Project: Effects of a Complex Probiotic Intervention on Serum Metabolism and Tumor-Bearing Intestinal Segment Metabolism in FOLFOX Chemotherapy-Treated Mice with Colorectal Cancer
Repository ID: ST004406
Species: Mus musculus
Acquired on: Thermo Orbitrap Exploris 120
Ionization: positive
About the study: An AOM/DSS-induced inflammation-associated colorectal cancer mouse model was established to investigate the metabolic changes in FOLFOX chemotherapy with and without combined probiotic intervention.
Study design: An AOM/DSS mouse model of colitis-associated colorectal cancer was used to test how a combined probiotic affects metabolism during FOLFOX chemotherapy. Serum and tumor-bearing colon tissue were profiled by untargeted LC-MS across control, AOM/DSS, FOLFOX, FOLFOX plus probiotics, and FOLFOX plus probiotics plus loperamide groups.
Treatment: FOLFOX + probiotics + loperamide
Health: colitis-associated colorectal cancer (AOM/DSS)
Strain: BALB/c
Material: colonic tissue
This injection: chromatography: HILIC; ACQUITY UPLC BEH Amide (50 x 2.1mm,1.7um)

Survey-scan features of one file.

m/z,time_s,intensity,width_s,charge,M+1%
512.719,185,2.6e5,4,-,-
284.064,185,2.5e5,3,-,-
98.926,185,2.4e5,7,-,-
414.743,185,1.7e6,5,-,-
376.788,185,1.3e6,6,-,-
276.831,185,1.0e6,6,-,-
234.840,185,8.4e5,9,-,-
378.786,185,6.0e5,5,-,-
738.654,185,5.1e5,5,1,25
305.093,185,4.6e5,3,-,-
138.919,185,4.3e5,8,-,-
338.831,185,3.3e5,5,-,-
454.697,185,2.9e5,5,-,-
438.788,185,2.8e5,5,-,-
278.829,185,2.8e5,6,-,-
592.320,185,2.4e5,3,-,-
370.754,186,2.6e6,6,-,-
476.744,186,1.6e6,5,-,-
372.752,186,1.0e6,6,-,-
174.123,186,1.0e6,3,-,-
129.113,186,9.2e5,13,-,-
416.742,186,7.1e5,5,-,-
452.699,186,5.5e5,5,-,-
538.743,186,4.6e5,5,1,17
245.161,186,4.1e5,3,-,-
161.092,186,3.9e5,3,-,-
318.783,186,3.8e5,6,-,-
642.697,186,2.6e5,5,-,-
98.071,186,2.2e5,4,-,-
286.105,187,2.9e6,3,1,13
204.123,187,2.6e6,4,1,9
638.699,187,1.7e6,5,1,21
162.112,187,1.3e6,3,-,-
576.699,187,1.2e6,5,1,17
676.653,187,9.3e5,5,1,22
514.699,187,7.9e5,5,-,-
478.742,187,6.8e5,6,-,-
204.134,187,6.2e5,3,-,-
776.610,187,5.0e5,5,1,39
255.145,187,4.7e5,5,-,-
838.612,187,4.6e5,4,1,29
260.171,187,4.6e5,11,-,-
415.738,187,4.4e5,9,-,-
516.698,187,4.2e5,5,-,-
876.569,187,4.0e5,5,1,42
348.170,187,3.6e5,3,-,-
477.738,187,3.0e5,8,-,-
188.128,187,3.0e5,3,-,-
174.112,187,2.5e5,3,-,-
83.060,187,1.3e6,5,-,-
256.082,187,4.0e5,3,-,-
622.726,187,2.3e5,9,-,-
191.102,187,2.2e5,3,-,-
218.138,188,1.1e6,3,-,-
77.079,189,1.9e6,3,-,-
122.082,189,9.4e5,3,-,-
76.078,189,5.0e5,3,-,-
158.188,189,3.8e5,3,-,-
274.151,189,2.5e5,4,-,-
116.029,189,2.5e5,3,-,-
377.782,189,2.2e5,9,-,-
167.244,189,2.4e6,3,-,-
83.120,189,1.1e6,4,-,-
170.254,189,5.4e5,3,-,-
333.793,189,4.0e5,11,-,-
161.198,189,3.4e5,3,-,-
277.826,189,2.7e5,12,-,-
107.114,189,2.5e5,3,-,-
205.100,190,1.4e6,3,-,-
130.086,190,1.1e6,5,-,-
177.087,190,1.0e6,3,-,-
252.998,190,3.5e5,3,-,-
76.073,190,2.7e5,3,-,-
260.124,191,3.3e5,4,-,-
354.780,191,2.9e5,11,-,-
300.811,191,2.7e5,11,-,-
369.987,191,2.6e5,8,-,-
131.118,191,1.2e6,8,1,7
196.097,191,1.0e6,3,-,-
298.813,191,8.3e5,12,-,-
170.117,191,5.6e5,12,-,-
276.065,191,4.2e5,7,-,-
186.112,191,3.0e5,5,-,-
259.140,191,2.6e5,4,-,-
212.139,191,2.6e5,12,-,-
70.065,192,1.9e6,9,1,6
212.091,192,1.1e6,3,-,-
302.218,192,5.0e5,4,-,-
195.881,192,4.6e5,13,-,-
285.119,192,4.3e5,3,-,-
237.159,192,3.4e5,8,-,-
277.049,192,2.9e5,7,-,-
283.062,193,2.3e6,3,1,9
112.087,193,1.8e6,8,1,6
184.090,193,1.7e6,3,1,10
75.055,193,9.9e5,8,-,-
201.117,193,8.8e5,3,1,24
199.119,193,7.4e5,4,-,-
329.182,193,7.3e5,3,-,-
224.091,193,7.0e5,5,1,11
332.031,193,6.6e5,8,-,-
184.060,193,6.2e5,3,-,-
228.080,193,4.6e5,3,-,-
157.097,193,4.1e5,5,-,-
216.868,193,3.6e5,12,-,-
117.102,193,3.4e5,10,-,-
226.154,193,2.6e5,4,-,-
144.102,193,2.6e5,3,-,-
259.038,193,2.4e5,8,-,-
297.144,193,2.3e5,3,-,-
207.097,193,2.0e6,3,-,-
104.070,193,2.0e6,3,-,-
118.086,193,1.8e6,8,1,6
132.102,193,1.3e6,10,1,6
317.193,193,1.0e6,7,1,13
188.103,193,8.4e5,3,-,-
146.081,193,7.8e5,6,-,-
120.011,193,6.8e5,4,-,-
283.009,193,5.8e5,3,-,-
274.274,193,4.4e5,10,1,19
127.097,193,4.2e5,10,-,-
172.071,193,3.9e5,3,-,-
189.087,193,3.3e5,3,-,-
294.181,193,3.0e5,4,-,-
167.048,193,2.5e5,12,-,-
243.134,193,2.5e5,4,-,-
114.055,193,2.5e5,8,-,-
216.134,193,2.2e5,8,-,-
160.108,194,1.5e6,3,1,7
140.002,194,9.5e5,13,-,-
171.149,194,9.2e5,14,1,10
97.076,194,6.7e5,9,-,-
216.123,194,5.7e5,3,-,-
148.097,194,5.7e5,8,-,-
127.123,194,5.4e5,8,-,-
156.149,194,5.3e5,10,-,-
168.065,194,5.0e5,3,-,-
208.133,194,4.4e5,3,-,-
225.207,194,3.8e5,10,-,-
387.125,194,2.8e5,3,-,-
99.091,194,2.8e5,14,-,-
102.128,194,2.5e5,12,-,-
142.086,194,2.4e5,8,-,-
74.071,194,2.4e5,9,-,-
160.901,195,2.7e6,13,-,-
83.060,195,2.1e6,9,1,5
165.051,195,1.6e6,13,-,-
74.096,195,1.2e6,9,-,-
241.154,195,1.1e6,14,-,-
181.028,195,7.9e5,14,1,8
109.076,195,6.7e5,7,-,-
222.988,195,4.7e5,3,-,-
162.899,195,4.0e5,14,-,-
140.118,195,2.6e5,8,-,-
282.108,195,2.5e5,6,-,-
106.086,195,2.5e5,8,-,-
282.839,195,2.5e5,6,-,-
151.061,195,2.3e5,14,-,-
179.118,195,2.2e5,8,-,-
144.982,195,8.2e5,8,-,-
215.139,195,6.6e5,8,-,-
129.066,195,6.4e5,3,-,-
320.164,195,6.2e5,3,-,-
217.154,195,6.0e5,3,-,-
88.112,195,4.3e5,9,-,-
84.081,195,4.1e5,9,-,-
315.177,195,3.9e5,3,-,-
88.076,195,3.6e5,6,-,-
152.070,195,3.5e5,8,-,-
124.024,195,3.5e5,12,-,-
103.050,196,2.0e6,3,-,-
128.070,196,1.5e6,5,-,-
258.145,196,1.4e6,3,-,-
292.175,196,1.2e6,3,-,-
72.081,196,1.0e6,8,-,-
89.107,196,9.3e5,9,-,-
314.171,196,9.2e5,3,-,-
317.135,196,5.2e5,3,-,-
147.168,196,2.4e5,14,-,-
198.123,196,2.3e5,9,-,-
206.102,196,2.3e5,7,-,-
213.123,197,2.6e6,5,1,9
276.166,197,1.9e6,3,-,-
114.066,197,1.6e6,10,-,-
182.092,197,1.3e6,3,-,-
92.016,197,1.3e6,3,-,-
112.023,197,1.2e6,3,-,-
145.108,197,8.2e5,8,-,-
177.087,197,7.0e5,3,-,-
86.096,197,5.5e5,6,-,-
228.086,197,4.9e5,3,-,-
357.224,197,4.7e5,4,-,-
178.107,197,4.6e5,3,-,-
86.060,197,4.6e5,3,-,-
203.150,197,4.4e5,6,-,-
459.157,197,4.3e5,2,-,-
147.113,197,3.5e5,3,-,-
326.207,197,3.5e5,4,-,-
269.161,197,2.9e5,7,-,-
229.154,197,2.8e5,10,-,-
